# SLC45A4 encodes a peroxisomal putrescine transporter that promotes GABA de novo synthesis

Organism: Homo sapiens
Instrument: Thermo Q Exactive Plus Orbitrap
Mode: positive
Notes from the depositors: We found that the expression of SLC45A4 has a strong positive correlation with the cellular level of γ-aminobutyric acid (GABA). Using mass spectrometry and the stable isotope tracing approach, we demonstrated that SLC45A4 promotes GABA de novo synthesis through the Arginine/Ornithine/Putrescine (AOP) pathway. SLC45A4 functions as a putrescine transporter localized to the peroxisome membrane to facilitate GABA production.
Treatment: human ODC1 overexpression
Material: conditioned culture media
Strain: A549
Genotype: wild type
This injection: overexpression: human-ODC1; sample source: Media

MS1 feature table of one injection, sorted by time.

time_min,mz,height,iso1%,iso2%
6.42,290.853,4.5e4,-,-
6.42,253.924,5.4e4,-,-
6.43,184.889,1.6e5,-,-
6.44,213.931,3.8e4,-,-
6.49,263.997,4.7e4,-,-
6.51,98.072,6.3e4,-,-
6.52,401.207,7.8e4,-,-
6.52,100.051,5.7e4,-,-
6.53,155.082,5.0e4,-,-
6.53,203.976,4.3e4,-,-
6.57,291.972,4.2e4,-,-
6.57,114.055,4.9e4,-,-
6.58,419.275,1.7e5,21,-
6.60,144.102,9.5e4,-,-
6.61,176.030,4.6e4,-,-
6.61,95.078,4.3e4,-,-
6.61,335.181,3.9e4,-,-
6.62,182.032,1.8e5,-,-
6.62,181.015,4.8e4,-,-
6.64,135.048,4.7e4,-,-
6.64,226.165,3.9e4,-,-
6.64,157.974,1.2e5,-,-
6.65,628.383,3.9e4,-,-
6.66,119.086,4.1e4,-,-
6.67,200.005,1.9e5,-,-
6.67,591.938,1.7e5,-,-
6.67,550.913,5.5e4,-,-
6.67,163.907,4.3e4,-,-
6.68,176.997,1.5e5,-,-
6.68,204.994,5.2e4,-,-
6.68,284.814,4.3e4,-,-
6.69,139.988,1.5e5,-,-
6.69,247.885,4.6e4,-,-
6.70,203.934,1.0e5,-,-
6.72,201.026,4.0e4,-,-
6.72,231.084,1.8e5,-,-
6.72,185.021,6.2e4,-,-
6.73,121.071,5.5e4,-,-
6.73,111.017,4.7e4,-,-
6.73,119.086,4.4e4,-,-
6.76,101.071,1.6e5,-,-
6.76,166.052,8.5e4,-,-
6.76,274.274,6.4e4,-,-
6.76,141.983,6.0e4,-,-
6.76,103.132,4.9e4,-,-
6.76,184.046,8.3e4,-,-
6.77,150.106,4.4e4,-,-
6.78,119.085,4.0e4,-,-
6.79,146.092,1.2e5,-,-
6.79,437.291,3.9e4,-,-
6.79,389.258,4.4e4,-,-
6.80,119.086,4.0e4,-,-
6.82,430.265,3.9e4,-,-
6.82,282.118,4.2e4,-,-
6.82,180.095,4.0e4,-,-
6.83,166.055,3.8e4,-,-
6.84,159.970,4.9e4,-,-
6.84,227.139,4.2e4,-,-
6.84,158.013,6.9e4,-,-
6.85,138.066,4.6e4,-,-
6.86,183.062,4.5e4,-,-
6.86,124.024,3.8e4,-,-
6.87,100.087,9.4e4,-,-
6.87,206.078,7.0e4,-,-
6.87,210.097,4.2e4,-,-
6.87,584.357,4.4e4,-,-
6.88,218.034,5.8e4,-,-
6.88,176.092,5.7e4,-,-
6.88,385.210,5.3e4,-,-
6.88,260.044,3.8e4,-,-
6.89,256.024,5.1e4,-,-
6.89,186.113,4.9e4,-,-
6.89,139.018,3.9e4,-,-
6.90,535.883,1.8e5,-,-
6.90,573.911,1.2e5,-,-
6.90,478.860,4.5e4,-,-
6.90,553.913,1.2e5,-,-
6.90,199.039,9.1e4,-,-
6.91,156.088,1.7e5,-,-
6.91,167.049,9.6e4,-,-
6.91,240.028,5.8e4,-,-
6.91,140.045,4.0e4,-,-
6.91,394.353,3.8e4,-,-
6.91,191.092,3.7e4,-,-
6.91,597.913,1.3e5,-,-
6.91,197.090,7.9e4,-,-
6.91,595.934,7.4e4,-,-
6.91,126.066,4.0e4,-,-
6.91,99.045,3.9e4,-,-
6.92,576.910,1.1e5,-,-
6.92,256.014,7.8e4,-,-
6.92,567.942,6.0e4,-,-
6.92,586.964,5.0e4,-,-
6.92,322.186,4.0e4,-,-
6.92,636.417,3.8e4,-,-
6.93,157.170,8.5e4,-,-
6.93,125.071,1.8e5,-,-
6.93,225.072,9.4e4,-,-
6.93,242.053,4.8e4,-,-
6.93,437.291,4.4e4,-,-
6.93,430.265,4.4e4,-,-
6.93,206.129,4.0e4,-,-
6.94,139.050,2.1e5,-,-
6.94,614.939,1.7e5,23,-
6.94,315.123,1.2e5,-,-
6.94,512.895,7.0e4,-,-
6.94,200.034,5.3e4,-,-
6.94,557.915,4.8e4,-,-
6.94,550.915,4.6e4,-,-
6.94,121.065,4.0e4,-,-
6.94,540.890,3.9e4,-,-
6.94,573.936,2.0e5,-,-
6.94,182.139,4.9e4,-,-
6.94,309.217,3.8e4,-,-
6.95,115.062,9.3e4,-,-
6.95,399.178,7.3e4,-,-
6.95,165.076,4.6e4,-,-
6.96,393.298,9.2e4,-,-
6.96,495.868,5.4e4,-,-
6.96,160.097,5.0e4,-,-
6.96,208.133,4.3e4,-,-
6.96,155.076,4.3e4,-,-
6.96,168.077,4.1e4,-,-
6.97,74.061,1.1e5,-,-
6.97,164.029,9.8e4,-,-
6.97,182.102,9.2e4,-,-
6.97,76.076,4.5e4,-,-
6.97,200.201,4.1e4,-,-
6.97,210.019,4.9e4,-,-
6.98,250.995,5.6e4,-,-
6.98,556.885,5.6e4,-,-
6.98,392.265,5.2e4,-,-
6.98,179.118,4.2e4,-,-
6.98,89.048,3.9e4,-,-
6.98,245.113,7.3e4,-,-
6.98,198.074,4.4e4,-,-
6.99,181.134,4.0e4,-,-
6.99,140.057,3.8e4,-,-
7.00,131.057,4.1e4,-,-
7.00,203.092,4.1e4,-,-
7.01,227.991,6.5e4,-,-
7.01,168.063,4.7e4,-,-
7.01,84.056,3.8e4,-,-
7.01,141.102,4.8e4,-,-
7.02,209.173,3.9e4,-,-
7.04,130.061,1.2e5,-,-
7.04,128.071,4.4e4,-,-
7.06,406.280,6.6e4,-,-
7.06,172.133,3.9e4,-,-
7.07,149.060,1.8e5,-,-
7.07,113.035,4.7e4,-,-
7.07,138.066,4.4e4,-,-
7.08,119.086,4.7e4,-,-
7.09,180.049,5.3e4,-,-
7.10,138.030,3.7e4,-,-
7.11,230.140,4.3e4,-,-
7.14,158.067,4.3e4,-,-
7.15,222.062,3.9e4,-,-
7.16,369.076,9.6e4,-,-
7.17,76.040,6.4e4,-,-
7.18,391.058,5.4e4,-,-
7.18,347.094,1.9e5,-,-
7.18,123.085,4.1e4,-,-
7.18,301.056,3.9e4,-,-
7.18,284.134,3.8e4,-,-
7.19,269.016,1.4e5,-,-
7.20,90.055,2.1e5,-,-
7.20,234.170,1.1e5,-,-
7.20,224.149,4.8e4,-,-
7.20,628.383,4.3e4,-,-
7.23,247.034,8.9e4,-,-
7.26,226.034,4.6e4,-,-
7.27,264.060,7.2e4,-,-
7.31,195.080,4.3e4,-,-
7.32,360.150,1.6e5,-,-
7.36,259.105,4.1e4,-,-
7.37,249.050,1.3e5,-,-
7.39,244.094,1.6e5,-,-
7.41,242.079,1.9e5,-,-
7.41,232.023,5.7e4,-,-
7.44,235.154,4.0e4,-,-
7.46,330.958,5.3e4,-,-
7.46,108.084,8.5e4,-,-
7.46,166.098,5.1e4,-,-
7.46,213.022,4.3e4,-,-
7.46,282.119,4.0e4,-,-
7.47,188.035,9.6e4,-,-
7.47,386.239,4.5e4,-,-
7.47,185.081,4.1e4,-,-
7.47,210.097,3.8e4,-,-
7.48,221.078,5.1e4,-,-
7.48,276.018,4.4e4,-,-
7.49,109.102,7.5e4,-,-
7.49,224.149,4.5e4,-,-
7.49,207.124,4.2e4,-,-
7.49,110.109,1.6e5,-,-
7.49,147.021,1.5e5,-,-
7.49,108.096,7.4e4,-,-
7.49,273.043,4.9e4,-,-
7.49,126.066,4.1e4,-,-
